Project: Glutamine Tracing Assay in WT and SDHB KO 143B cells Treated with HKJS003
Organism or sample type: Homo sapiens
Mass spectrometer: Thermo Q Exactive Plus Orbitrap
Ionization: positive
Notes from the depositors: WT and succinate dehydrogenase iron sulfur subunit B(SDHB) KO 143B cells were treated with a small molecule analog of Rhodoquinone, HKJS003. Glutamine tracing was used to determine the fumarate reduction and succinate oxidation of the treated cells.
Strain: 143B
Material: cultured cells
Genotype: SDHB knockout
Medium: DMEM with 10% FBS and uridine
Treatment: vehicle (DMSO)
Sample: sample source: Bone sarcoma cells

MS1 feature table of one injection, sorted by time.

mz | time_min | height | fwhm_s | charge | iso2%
240.102 | 3.97 | 3.6e4 | 19 | - | -
319.284 | 3.97 | 3.3e4 | 134 | - | -
126.055 | 3.97 | 3.0e4 | 44 | - | -
166.123 | 3.97 | 2.5e4 | 16 | - | -
162.055 | 3.99 | 1.2e5 | 16 | - | -
151.062 | 3.99 | 8.1e4 | 19 | - | -
385.178 | 3.99 | 4.4e4 | 41 | - | -
188.111 | 3.99 | 4.3e4 | 44 | - | -
87.056 | 3.99 | 3.4e4 | 26 | - | -
169.061 | 3.99 | 3.4e4 | 23 | - | -
149.060 | 3.99 | 3.2e4 | 51 | - | -
908.259 | 3.99 | 2.6e4 | 31 | - | -
357.147 | 4.01 | 6.0e4 | 87 | - | -
283.104 | 4.01 | 3.4e4 | 13 | - | -
234.185 | 4.01 | 2.5e4 | 26 | - | -
150.113 | 4.04 | 3.4e5 | 22 | 1 | -
168.069 | 4.04 | 3.2e4 | 13 | - | -
186.222 | 4.04 | 2.6e4 | 19 | - | -
199.133 | 4.04 | 2.5e4 | 20 | - | -
358.234 | 4.04 | 2.4e4 | 15 | - | -
182.118 | 4.04 | 2.3e4 | 19 | - | -
169.097 | 4.04 | 2.3e4 | 15 | - | -
167.082 | 4.06 | 5.7e4 | 48 | - | -
373.121 | 4.06 | 2.7e4 | 58 | - | -
72.045 | 4.06 | 2.7e4 | 18 | - | -
184.074 | 4.06 | 2.5e4 | 9 | - | -
91.055 | 4.09 | 9.8e4 | 18 | - | -
236.168 | 4.09 | 6.9e4 | 16 | - | -
113.035 | 4.09 | 6.3e4 | 13 | - | -
130.164 | 4.09 | 4.9e4 | 20 | - | -
172.043 | 4.09 | 4.9e4 | 44 | - | -
130.167 | 4.09 | 2.5e4 | 13 | - | -
156.999 | 4.11 | 1.2e5 | 13 | - | -
371.163 | 4.11 | 5.7e4 | 80 | - | -
343.131 | 4.11 | 3.1e4 | 20 | - | -
351.330 | 4.11 | 2.9e4 | 15 | - | -
680.481 | 4.11 | 2.6e4 | 25 | - | -
168.102 | 4.11 | 2.4e4 | 20 | - | -
412.190 | 4.11 | 2.3e4 | 6 | - | -
78.956 | 4.14 | 3.3e4 | 63 | - | -
118.090 | 4.14 | 3.0e4 | 10 | - | -
147.055 | 4.14 | 2.8e4 | 19 | - | -
85.029 | 4.16 | 4.8e4 | 19 | - | -
232.142 | 4.16 | 4.1e4 | 16 | - | -
183.149 | 4.16 | 3.3e4 | 23 | - | -
105.074 | 4.16 | 3.0e4 | 42 | - | -
128.954 | 4.18 | 3.6e5 | 64 | - | -
144.928 | 4.18 | 1.5e5 | 64 | - | -
269.161 | 4.18 | 7.8e4 | 28 | - | -
527.435 | 4.18 | 4.1e4 | 90 | - | -
906.259 | 4.18 | 2.7e4 | 13 | - | -
168.138 | 4.18 | 2.2e4 | 16 | - | -
75.094 | 4.21 | 2.6e4 | 16 | - | -
223.169 | 4.21 | 2.5e4 | 9 | - | -
180.138 | 4.21 | 2.4e4 | 29 | - | -
251.077 | 4.23 | 9.0e4 | 15 | - | -
105.045 | 4.23 | 8.0e4 | 12 | - | -
152.017 | 4.23 | 3.5e4 | 18 | - | -
395.356 | 4.23 | 2.7e4 | 10 | - | -
188.111 | 4.23 | 2.5e4 | 13 | - | -
144.982 | 4.26 | 2.5e5 | 19 | - | -
272.092 | 4.26 | 1.3e5 | 17 | - | -
148.994 | 4.26 | 2.4e4 | 9 | - | -
271.095 | 4.28 | 3.3e5 | 17 | 1 | -
269.101 | 4.28 | 2.4e5 | 16 | - | -
137.046 | 4.28 | 1.2e5 | 15 | - | -
273.059 | 4.28 | 5.1e4 | 15 | - | -
118.083 | 4.28 | 4.5e4 | 15 | - | -
130.155 | 4.28 | 4.5e4 | 15 | - | -
546.400 | 4.28 | 3.1e4 | 17 | - | -
198.113 | 4.28 | 2.6e4 | 22 | - | -
184.073 | 4.28 | 2.4e4 | 9 | - | -
267.173 | 4.31 | 1.2e5 | 23 | - | -
245.101 | 4.31 | 3.9e4 | 16 | - | -
222.149 | 4.31 | 3.4e4 | 68 | - | -
141.066 | 4.31 | 2.4e4 | 10 | - | -
105.063 | 4.31 | 2.4e4 | 16 | - | -
158.165 | 4.31 | 2.4e4 | 16 | - | -
372.243 | 4.33 | 2.3e5 | 48 | 1 | -
90.055 | 4.33 | 2.1e5 | 9 | - | -
257.113 | 4.33 | 5.6e4 | 17 | - | -
532.412 | 4.33 | 2.2e4 | 7 | - | -
158.097 | 4.35 | 2.1e5 | 45 | - | -
260.072 | 4.35 | 1.0e5 | 23 | - | -
212.033 | 4.35 | 3.3e4 | 25 | - | -
134.027 | 4.38 | 3.6e5 | 13 | - | -
244.098 | 4.38 | 2.9e5 | 20 | - | -
88.022 | 4.38 | 2.2e5 | 23 | - | -
154.990 | 4.38 | 1.2e5 | 14 | - | -
105.045 | 4.38 | 1.0e5 | 9 | - | -
197.129 | 4.38 | 7.7e4 | 26 | - | -
113.048 | 4.38 | 4.5e4 | 14 | - | -
158.081 | 4.38 | 4.1e4 | 20 | - | -
213.149 | 4.38 | 3.8e4 | 45 | - | -
203.103 | 4.38 | 3.5e4 | 26 | - | -
185.129 | 4.38 | 3.5e4 | 57 | - | -
266.080 | 4.38 | 3.4e4 | 15 | - | -
210.113 | 4.38 | 2.7e4 | 52 | - | -
808.582 | 4.38 | 2.2e4 | 17 | - | -
219.134 | 4.40 | 5.7e4 | 30 | - | -
251.201 | 4.40 | 3.3e4 | 122 | - | -
133.080 | 4.40 | 3.1e4 | 101 | - | -
187.108 | 4.40 | 2.7e4 | 14 | - | -
89.073 | 4.40 | 2.4e4 | 9 | - | -
140.071 | 4.43 | 8.4e4 | 14 | - | -
304.074 | 4.43 | 6.1e4 | 25 | - | -
186.004 | 4.43 | 4.5e4 | 130 | - | -
338.123 | 4.43 | 3.4e4 | 12 | - | -
122.085 | 4.43 | 3.2e4 | 30 | - | -
163.123 | 4.43 | 3.2e4 | 19 | - | -
280.163 | 4.43 | 3.0e4 | 30 | - | -
166.123 | 4.43 | 2.6e4 | 17 | - | -
126.103 | 4.43 | 2.5e4 | 16 | - | -
246.114 | 4.45 | 2.1e5 | 19 | - | -
112.051 | 4.45 | 1.1e5 | 19 | - | -
98.023 | 4.45 | 7.8e4 | 9 | - | -
160.043 | 4.45 | 5.9e4 | 25 | - | -
118.082 | 4.45 | 5.5e4 | 32 | - | -
170.118 | 4.45 | 4.6e4 | 42 | - | -
144.175 | 4.45 | 4.5e4 | 35 | - | -
243.097 | 4.45 | 4.2e4 | 14 | - | -
101.116 | 4.45 | 4.1e4 | 133 | - | -
168.138 | 4.45 | 3.8e4 | 9 | - | -
236.073 | 4.45 | 3.6e4 | 73 | - | -
134.081 | 4.45 | 2.8e4 | 20 | - | -
358.234 | 4.45 | 2.6e4 | 13 | - | -
369.149 | 4.47 | 1.0e5 | 22 | - | -
220.101 | 4.47 | 8.4e4 | 20 | - | -
220.143 | 4.47 | 7.2e4 | 25 | - | -
160.097 | 4.47 | 7.2e4 | 23 | - | -
113.060 | 4.47 | 3.3e4 | 26 | - | -
255.196 | 4.47 | 3.2e4 | 54 | - | -
83.049 | 4.47 | 3.0e4 | 14 | - | -
96.064 | 4.47 | 2.7e4 | 28 | - | -
220.133 | 4.50 | 2.3e5 | 22 | - | -
505.175 | 4.50 | 1.3e5 | 20 | - | -
469.196 | 4.50 | 1.2e5 | 16 | - | -
280.056 | 4.50 | 1.1e5 | 23 | - | -
156.102 | 4.50 | 7.3e4 | 27 | - | -
453.188 | 4.50 | 6.5e4 | 29 | - | -
213.123 | 4.50 | 5.0e4 | 46 | - | -
298.096 | 4.50 | 4.5e4 | 22 | - | -
446.218 | 4.50 | 3.3e4 | 9 | - | -
520.333 | 4.50 | 3.0e4 | 12 | - | -
226.126 | 4.50 | 3.0e4 | 14 | - | -
205.086 | 4.50 | 3.0e4 | 9 | - | -
473.305 | 4.50 | 2.5e4 | 29 | - | -
324.092 | 4.52 | 2.4e5 | 19 | - | -
98.024 | 4.52 | 1.3e5 | 12 | - | -
447.215 | 4.52 | 1.3e5 | 16 | - | -
346.074 | 4.52 | 1.0e5 | 17 | - | -
174.113 | 4.52 | 9.6e4 | 26 | - | -
492.272 | 4.52 | 6.4e4 | 14 | - | -
424.363 | 4.52 | 5.5e4 | 153 | - | -
265.176 | 4.52 | 5.3e4 | 16 | - | -
236.165 | 4.52 | 4.5e4 | 10 | - | -
210.197 | 4.52 | 4.1e4 | 9 | - | -
106.087 | 4.52 | 3.6e4 | 20 | - | -
168.102 | 4.52 | 3.3e4 | 20 | - | -
163.076 | 4.52 | 3.1e4 | 16 | - | -
264.082 | 4.55 | 4.3e5 | 27 | 1 | -
139.053 | 4.55 | 3.5e5 | 16 | - | -
221.116 | 4.55 | 3.0e5 | 20 | - | -
354.120 | 4.55 | 1.5e5 | 32 | - | -
140.050 | 4.55 | 1.3e5 | 14 | - | -
143.154 | 4.55 | 1.0e5 | 30 | - | -
116.035 | 4.55 | 7.8e4 | 17 | - | -
323.095 | 4.55 | 6.7e4 | 16 | - | -
72.045 | 4.55 | 5.6e4 | 26 | - | -
176.038 | 4.55 | 5.4e4 | 25 | - | -
245.118 | 4.55 | 5.2e4 | 19 | - | -
165.114 | 4.55 | 5.1e4 | 23 | - | -
363.311 | 4.55 | 3.6e4 | 7 | - | -
132.166 | 4.55 | 3.5e4 | 42 | - | -
124.041 | 4.55 | 3.3e4 | 23 | - | -
760.220 | 4.55 | 3.2e4 | 17 | - | -
212.085 | 4.55 | 2.3e4 | 12 | - | -
258.074 | 4.57 | 4.7e5 | 29 | - | -
461.211 | 4.57 | 4.5e5 | 14 | 1 | -
193.097 | 4.57 | 2.5e5 | 16 | - | -
199.091 | 4.57 | 2.4e5 | 20 | - | -
209.104 | 4.57 | 1.5e5 | 22 | - | -
167.154 | 4.57 | 1.0e5 | 9 | - | -
172.097 | 4.57 | 6.8e4 | 40 | - | -
290.124 | 4.57 | 6.2e4 | 17 | - | -
320.077 | 4.57 | 6.1e4 | 17 | - | -
112.076 | 4.57 | 5.7e4 | 58 | - | -
521.149 | 4.57 | 5.5e4 | 13 | - | -
130.164 | 4.57 | 4.7e4 | 25 | - | -
349.059 | 4.57 | 4.3e4 | 27 | - | -
153.091 | 4.57 | 3.4e4 | 19 | - | -
199.085 | 4.57 | 3.3e4 | 10 | - | -
137.059 | 4.59 | 2.7e5 | 16 | - | -
483.193 | 4.59 | 2.5e5 | 20 | 1 | -
126.066 | 4.59 | 9.7e4 | 26 | - | -
475.170 | 4.59 | 7.6e4 | 20 | - | -
370.154 | 4.59 | 6.5e4 | 26 | - | -
180.102 | 4.59 | 4.1e4 | 76 | - | -
163.112 | 4.59 | 3.6e4 | 27 | - | -
476.307 | 4.59 | 3.3e4 | 9 | - | -
